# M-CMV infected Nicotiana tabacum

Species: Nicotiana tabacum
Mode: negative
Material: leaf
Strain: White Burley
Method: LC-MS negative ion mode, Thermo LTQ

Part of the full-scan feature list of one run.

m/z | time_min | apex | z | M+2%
409.3 | 5.55 | 8.9e3 | - | -
461.6 | 5.55 | 6.8e3 | - | -
286.5 | 5.56 | 2.6e4 | 1 | -
285.5 | 5.56 | 9.2e3 | - | -
697.4 | 5.56 | 7.1e3 | 1 | -
392.9 | 5.57 | 1.1e4 | - | -
301.3 | 5.57 | 8.5e3 | 1 | -
886.5 | 5.57 | 7.9e3 | - | -
396.4 | 5.57 | 1.2e4 | - | -
847.3 | 5.57 | 7.5e3 | - | -
860.7 | 5.57 | 7.0e3 | - | -
859.5 | 5.57 | 6.2e3 | - | -
255.3 | 5.58 | 1.2e6 | 1 | 2
473.5 | 5.58 | 4.3e5 | 1 | 6
534.8 | 5.58 | 2.2e5 | 1 | 3
804.8 | 5.58 | 2.4e4 | 1 | -
918.6 | 5.58 | 1.6e4 | - | -
876.7 | 5.58 | 1.3e4 | 1 | -
818.6 | 5.58 | 1.1e4 | 1 | -
888.2 | 5.58 | 9.5e3 | - | -
917.5 | 5.58 | 8.3e3 | - | -
511.3 | 5.58 | 7.9e3 | - | -
557.2 | 5.58 | 7.5e3 | - | -
513.2 | 5.59 | 2.9e4 | - | -
106.3 | 5.59 | 8.2e3 | - | -
186.1 | 5.61 | 4.8e4 | - | -
495.5 | 5.61 | 9.8e3 | 1 | -
352.5 | 5.61 | 6.8e3 | - | -
915.5 | 5.61 | 1.4e4 | - | -
281.3 | 5.62 | 2.6e5 | 1 | -
941.5 | 5.62 | 1.7e4 | 1 | 18
677.3 | 5.63 | 1.1e4 | - | -
254.7 | 5.64 | 1.1e4 | - | -
437.4 | 5.64 | 7.8e3 | 1 | -
513.3 | 5.64 | 3.1e4 | 1 | -
916.5 | 5.64 | 8.7e3 | - | -
381.1 | 5.65 | 8.4e3 | - | -
872.6 | 5.65 | 7.0e3 | - | -
302.7 | 5.65 | 6.9e3 | 1 | -
367.5 | 5.66 | 2.2e4 | 1 | 12
499.5 | 5.66 | 1.1e4 | - | -
379.7 | 5.66 | 9.2e3 | - | -
299.5 | 5.66 | 8.0e3 | 1 | -
219.2 | 5.67 | 9.0e4 | 1 | -
348.5 | 5.67 | 6.6e3 | - | -
336.5 | 5.67 | 1.0e5 | 1 | 4
412.0 | 5.67 | 5.6e4 | 1 | 5
398.1 | 5.67 | 2.7e4 | 1 | -
406.6 | 5.67 | 1.1e4 | - | -
380.0 | 5.67 | 1.0e4 | - | -
410.5 | 5.67 | 7.4e3 | - | -
620.7 | 5.68 | 3.0e4 | - | -
269.4 | 5.68 | 2.1e4 | 1 | -
397.4 | 5.68 | 1.0e4 | - | -
773.3 | 5.69 | 1.6e5 | - | -
775.4 | 5.69 | 2.2e4 | - | -
485.5 | 5.69 | 1.4e4 | 1 | 14
407.3 | 5.69 | 9.4e3 | - | -
745.7 | 5.69 | 7.0e3 | 1 | -
645.8 | 5.70 | 2.2e4 | - | -
936.9 | 5.70 | 1.1e4 | - | -
937.5 | 5.70 | 4.1e4 | 1 | -
356.5 | 5.70 | 1.3e4 | - | -
772.7 | 5.71 | 2.9e4 | - | -
184.1 | 5.71 | 1.6e4 | - | -
632.7 | 5.71 | 8.8e3 | - | -
506.6 | 5.71 | 6.6e3 | - | -
839.7 | 5.72 | 1.0e5 | 1 | 20
774.3 | 5.72 | 7.4e4 | - | -
499.4 | 5.72 | 2.5e4 | 1 | -
760.7 | 5.72 | 2.4e4 | - | -
776.5 | 5.72 | 6.6e3 | 1 | -
517.6 | 5.72 | 1.6e4 | - | -
661.8 | 5.72 | 6.3e3 | - | -
834.7 | 5.73 | 9.4e3 | 1 | 27
697.0 | 5.74 | 7.5e3 | 1 | -
559.6 | 5.75 | 6.6e4 | 1 | -
718.7 | 5.75 | 1.9e4 | - | -
621.8 | 5.75 | 1.4e4 | 1 | -
660.8 | 5.75 | 1.3e4 | - | -
653.3 | 5.75 | 9.7e3 | - | -
847.1 | 5.75 | 6.8e3 | - | -
394.9 | 5.75 | 6.8e3 | - | -
448.6 | 5.75 | 6.8e3 | - | -
710.7 | 5.75 | 6.7e3 | - | -
833.7 | 5.75 | 2.2e4 | - | -
339.5 | 5.75 | 1.1e4 | 1 | -
885.1 | 5.75 | 9.8e3 | - | -
599.4 | 5.75 | 6.5e3 | - | -
166.1 | 5.76 | 7.9e3 | - | -
594.4 | 5.76 | 7.2e3 | - | -
295.4 | 5.76 | 6.5e3 | - | -
593.7 | 5.77 | 6.9e3 | - | -
318.6 | 5.78 | 8.4e5 | 1 | 3
317.8 | 5.78 | 3.5e5 | - | -
637.6 | 5.78 | 1.8e4 | 1 | -
636.8 | 5.78 | 1.0e4 | - | -
872.7 | 5.78 | 8.2e3 | - | -
676.4 | 5.78 | 6.6e3 | 1 | -
663.9 | 5.78 | 6.4e3 | - | -
316.5 | 5.78 | 3.6e4 | - | -
452.5 | 5.78 | 6.5e3 | 1 | -
173.0 | 5.79 | 2.8e4 | - | -
659.7 | 5.79 | 2.0e4 | - | -
648.8 | 5.79 | 1.7e4 | 1 | 27
790.7 | 5.79 | 1.6e4 | - | -
314.3 | 5.80 | 4.1e4 | 1 | -
763.7 | 5.80 | 8.0e3 | 1 | -
629.1 | 5.81 | 6.5e3 | - | -
821.7 | 5.81 | 6.4e3 | - | -
283.4 | 5.82 | 8.7e5 | 1 | 2
653.4 | 5.82 | 1.1e4 | - | -
459.5 | 5.82 | 1.0e4 | 1 | -
779.7 | 5.82 | 8.9e3 | - | -
765.6 | 5.82 | 6.9e3 | 1 | -
886.1 | 5.82 | 6.7e3 | - | -
345.4 | 5.82 | 4.1e5 | 1 | 8
385.1 | 5.83 | 3.5e4 | 1 | 12
831.7 | 5.83 | 3.0e4 | - | -
873.6 | 5.83 | 2.8e4 | - | -
789.0 | 5.83 | 8.6e3 | - | -
791.7 | 5.83 | 8.2e3 | - | -
916.7 | 5.83 | 8.0e3 | - | -
644.7 | 5.83 | 6.7e3 | - | -
356.5 | 5.84 | 2.2e5 | - | -
445.5 | 5.84 | 1.6e5 | 1 | 14
403.4 | 5.84 | 1.1e5 | 1 | 13
428.9 | 5.84 | 4.2e4 | 1 | 19
717.6 | 5.84 | 3.7e4 | - | -
399.6 | 5.84 | 3.4e4 | - | -
789.6 | 5.84 | 2.5e4 | - | -
819.7 | 5.84 | 2.5e4 | 1 | -
311.5 | 5.84 | 2.0e4 | 1 | -
761.7 | 5.84 | 1.4e4 | - | -
398.8 | 5.84 | 1.4e4 | - | -
712.6 | 5.84 | 1.1e4 | 1 | -
743.0 | 5.84 | 9.5e3 | 1 | -
393.2 | 5.84 | 9.2e3 | - | -
374.6 | 5.84 | 8.6e3 | - | -
400.9 | 5.85 | 1.1e6 | 1 | -
90.9 | 5.85 | 1.4e5 | 1 | -
135.0 | 5.85 | 1.2e5 | 1 | -
715.2 | 5.85 | 1.1e5 | 1 | -
418.8 | 5.85 | 1.9e4 | 1 | 18
432.7 | 5.85 | 1.6e4 | - | -
703.1 | 5.85 | 1.2e4 | 1 | -
398.5 | 5.85 | 1.2e4 | - | -
375.3 | 5.85 | 1.1e4 | 1 | -
671.4 | 5.85 | 1.1e4 | 1 | -
743.2 | 5.85 | 1.0e4 | 1 | -
802.8 | 5.85 | 9.4e3 | 1 | -
167.1 | 5.85 | 7.0e3 | - | -
357.1 | 5.85 | 8.3e5 | 1 | 4
400.1 | 5.85 | 1.7e5 | - | -
874.7 | 5.85 | 2.3e4 | 1 | -
432.2 | 5.85 | 1.6e4 | - | -
418.4 | 5.85 | 1.0e4 | - | -
433.4 | 5.85 | 1.0e4 | - | -
417.4 | 5.85 | 7.0e3 | - | -
106.8 | 5.86 | 2.3e4 | - | -
309.3 | 5.86 | 7.5e3 | - | -
855.6 | 5.92 | 1.4e4 | 1 | 20
480.4 | 5.93 | 1.1e5 | 1 | 7
542.0 | 5.93 | 3.7e4 | 1 | -
541.1 | 5.93 | 8.6e3 | - | -
685.5 | 5.93 | 8.5e3 | 1 | -
396.8 | 5.94 | 8.1e3 | - | -
396.3 | 5.95 | 6.7e3 | - | -
745.6 | 5.96 | 8.5e3 | 1 | -
779.6 | 6.00 | 1.4e4 | 1 | 18
397.1 | 6.00 | 6.5e3 | - | -
383.5 | 6.02 | 9.1e3 | 1 | 14
929.4 | 6.03 | 6.5e3 | - | -
907.4 | 6.03 | 6.4e4 | 1 | 17
747.4 | 6.03 | 6.9e3 | - | -
111.9 | 6.05 | 4.1e4 | - | -
941.7 | 6.06 | 4.3e4 | - | -
872.7 | 6.07 | 6.6e3 | - | -
837.6 | 6.09 | 1.1e5 | 1 | 21
808.8 | 6.09 | 6.1e4 | - | -
506.4 | 6.10 | 6.7e3 | - | -
763.7 | 6.12 | 7.7e3 | - | -
777.7 | 6.13 | 1.6e4 | 1 | -
888.3 | 6.13 | 8.7e3 | - | -
372.9 | 6.13 | 3.5e4 | 1 | -
329.1 | 6.13 | 2.2e4 | - | -
832.7 | 6.13 | 2.2e4 | - | -
886.7 | 6.14 | 6.9e3 | - | -
311.4 | 6.16 | 1.4e4 | 1 | 13
741.6 | 6.17 | 2.6e5 | 1 | 10
693.5 | 6.17 | 9.0e4 | 1 | 12
561.7 | 6.17 | 1.7e4 | - | -
938.5 | 6.17 | 1.0e4 | 1 | -
185.1 | 6.18 | 2.6e4 | - | -
847.1 | 6.18 | 6.7e3 | 1 | -
172.4 | 6.19 | 7.2e3 | - | -
280.4 | 6.19 | 6.7e3 | - | -
721.7 | 6.20 | 2.3e4 | 1 | 13
671.6 | 6.20 | 7.5e3 | - | -
846.7 | 6.20 | 6.4e3 | 1 | -
373.0 | 6.22 | 3.1e5 | 1 | 4
329.1 | 6.22 | 1.6e5 | 1 | -
255.3 | 6.22 | 1.2e5 | 1 | 3
372.3 | 6.22 | 6.8e4 | - | -
135.0 | 6.22 | 2.8e4 | - | -
90.9 | 6.22 | 2.6e4 | - | -
371.6 | 6.22 | 1.6e4 | - | -
106.2 | 6.22 | 9.6e3 | - | -
659.0 | 6.22 | 7.7e3 | - | -
134.2 | 6.22 | 7.5e3 | - | -
941.5 | 6.22 | 6.8e3 | 1 | 28
937.5 | 6.23 | 1.2e4 | - | -
719.7 | 6.23 | 1.2e4 | 1 | -
898.9 | 6.24 | 6.5e3 | 1 | -
815.7 | 6.24 | 5.4e5 | 1 | 18
159.1 | 6.27 | 1.5e4 | - | -
133.0 | 6.27 | 7.3e3 | - | -
144.9 | 6.27 | 4.3e4 | - | -
228.8 | 6.31 | 7.5e3 | 1 | -
92.3 | 6.43 | 1.1e4 | - | -
